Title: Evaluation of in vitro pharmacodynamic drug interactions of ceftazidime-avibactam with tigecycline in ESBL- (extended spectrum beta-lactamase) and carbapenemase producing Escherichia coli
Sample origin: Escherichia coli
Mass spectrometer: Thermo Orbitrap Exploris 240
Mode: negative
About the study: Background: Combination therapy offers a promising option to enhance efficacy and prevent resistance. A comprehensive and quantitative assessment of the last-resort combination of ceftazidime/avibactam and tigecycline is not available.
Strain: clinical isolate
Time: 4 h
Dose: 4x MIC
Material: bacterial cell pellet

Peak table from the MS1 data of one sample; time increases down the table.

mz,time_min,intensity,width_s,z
138.0674,19.28,1.7e5,4,-
96.0568,19.28,1.4e5,4,-
104.0255,19.28,1.3e5,4,-
108.0204,19.28,1.2e5,4,-
81.0459,19.28,1.1e5,4,-
149.0470,19.28,1.0e5,4,-
160.0631,19.28,7.8e4,4,-
66.0098,19.30,2.1e5,7,-
90.0098,19.30,1.2e5,4,-
130.0412,19.31,4.0e5,4,-
118.0412,19.31,3.5e5,4,-
131.0364,19.31,3.3e5,4,-
116.0255,19.31,1.2e5,4,-
83.0251,19.35,2.1e6,2,-
65.0146,19.36,1.5e6,4,-
83.0251,19.36,1.0e6,3,-
61.0181,19.39,2.1e6,9,-
83.0251,19.39,1.8e6,5,-
117.0207,19.39,8.3e4,2,-
187.0627,19.43,1.2e5,10,-
252.1002,19.43,7.5e4,5,-
107.0363,19.46,1.6e6,2,1
145.0520,19.46,1.3e6,2,1
132.0568,19.46,9.9e5,4,1
124.0517,19.46,9.2e5,4,-
68.0142,19.46,8.0e5,9,-
130.0411,19.46,7.9e5,2,1
131.0364,19.46,6.8e5,2,-
157.0521,19.46,6.4e5,7,-
118.0411,19.46,6.2e5,2,-
105.0459,19.46,4.8e5,2,-
66.0098,19.46,4.6e5,2,-
123.0565,19.46,4.3e5,4,-
90.0098,19.46,4.1e5,2,-
147.0677,19.46,3.7e5,2,-
116.0255,19.46,3.0e5,2,-
134.0724,19.46,2.8e5,2,-
104.0255,19.46,2.5e5,2,-
161.0834,19.46,2.1e5,6,-
146.0724,19.46,1.9e5,4,-
81.0458,19.46,1.9e5,4,-
162.0675,19.46,1.9e5,26,-
93.0095,19.46,1.6e5,2,-
161.0471,19.46,1.4e5,6,-
137.0357,19.46,1.2e5,2,-
135.0201,19.46,1.2e5,2,-
142.0412,19.46,1.2e5,4,-
158.0473,19.46,1.2e5,6,-
169.0521,19.46,1.0e5,4,-
155.0364,19.46,9.9e4,4,-
146.0361,19.46,9.8e4,2,-
211.0738,19.46,9.5e4,5,-
117.0207,19.46,9.4e4,2,-
164.0830,19.46,8.9e4,5,-
110.0441,19.46,8.5e4,4,-
89.0145,19.46,8.2e4,9,-
115.0514,19.46,8.1e4,8,-
143.0364,19.46,8.0e4,4,-
227.1051,19.46,7.7e4,5,-
119.0363,19.46,7.3e4,4,-
92.0335,19.46,7.1e4,7,-
80.0254,19.46,7.0e4,5,-
61.0182,19.48,1.9e6,4,-
201.0783,19.48,9.2e4,5,-
171.8320,19.49,1.5e5,17,-
114.9364,19.51,1.0e5,9,-
196.0630,19.53,1.5e5,11,-
73.0295,19.54,7.8e5,3,-
106.0387,19.55,8.2e4,14,-
189.0784,19.56,2.2e5,10,-
184.0630,19.56,1.9e5,10,-
202.0736,19.56,1.5e5,9,-
241.0845,19.56,8.3e4,16,-
163.9084,19.58,8.6e4,4,-
83.0251,19.60,1.7e6,9,-
171.0678,19.62,7.9e5,10,1
186.0787,19.62,5.5e5,10,-
101.0609,19.62,5.2e5,31,-
198.0786,19.62,3.8e5,10,-
213.0896,19.62,3.7e5,9,1
172.0630,19.62,3.0e5,11,-
183.0678,19.62,2.7e5,3,-
225.0896,19.62,2.7e5,9,-
173.0834,19.62,2.6e5,10,1
185.0835,19.62,2.4e5,9,-
210.0787,19.62,2.3e5,11,-
212.0943,19.62,2.2e5,10,-
200.0943,19.62,2.1e5,10,-
237.0896,19.62,1.8e5,4,-
190.0736,19.62,1.8e5,10,-
239.1052,19.62,1.8e5,9,-
216.0892,19.62,1.5e5,9,-
156.0569,19.62,1.3e5,10,-
214.0736,19.62,1.3e5,10,-
228.0893,19.62,1.2e5,4,-
173.0470,19.62,1.2e5,10,-
252.1005,19.62,1.2e5,4,-
224.0943,19.62,1.2e5,7,-
243.1001,19.62,1.1e5,4,-
223.0740,19.62,1.0e5,2,-
255.1002,19.62,1.0e5,2,-
264.1004,19.62,9.7e4,4,-
204.0892,19.62,9.3e4,10,-
251.1052,19.62,8.7e4,10,-
158.0726,19.62,8.6e4,5,-
229.0844,19.62,8.3e4,10,-
266.1161,19.62,8.0e4,10,-
170.0475,19.62,7.9e4,2,-
222.0788,19.62,7.8e4,2,-
238.0848,19.62,7.3e4,2,-
242.1050,19.62,7.2e4,3,-
269.1157,19.62,7.2e4,2,-
121.0296,19.62,7.1e4,19,-
73.0295,19.66,8.6e5,6,-
61.0181,19.68,2.1e6,7,-
179.0383,19.68,2.2e5,83,-
65.0146,19.69,1.9e6,6,-
83.0251,19.69,1.8e6,3,-
134.0599,19.70,7.2e4,5,-
145.0521,19.71,7.6e5,4,1
144.0569,19.71,2.1e5,5,-
90.0098,19.71,2.0e5,4,-
101.0609,19.72,5.6e5,5,-
227.1052,19.73,8.8e4,4,-
107.0364,19.79,9.2e5,3,-
66.0098,19.79,3.1e5,3,-
96.0568,19.79,1.6e5,3,-
61.0182,19.86,2.0e6,4,-
145.0521,19.90,1.7e6,3,-
124.0517,19.90,1.0e6,3,-
130.0411,19.90,9.8e5,3,-
131.0364,19.90,7.4e5,3,-
147.0677,19.90,4.6e5,3,-
116.0255,19.90,3.3e5,3,-
90.0098,19.90,3.0e5,3,-
142.0412,19.90,1.4e5,3,-
93.0094,19.90,1.2e5,3,-
135.0565,19.90,1.2e5,3,-
117.0207,19.90,1.1e5,6,-
135.0677,19.90,1.0e5,5,-
61.0181,19.92,2.1e6,4,-
73.0295,19.92,9.4e5,13,-
61.0182,19.95,2.0e6,5,-
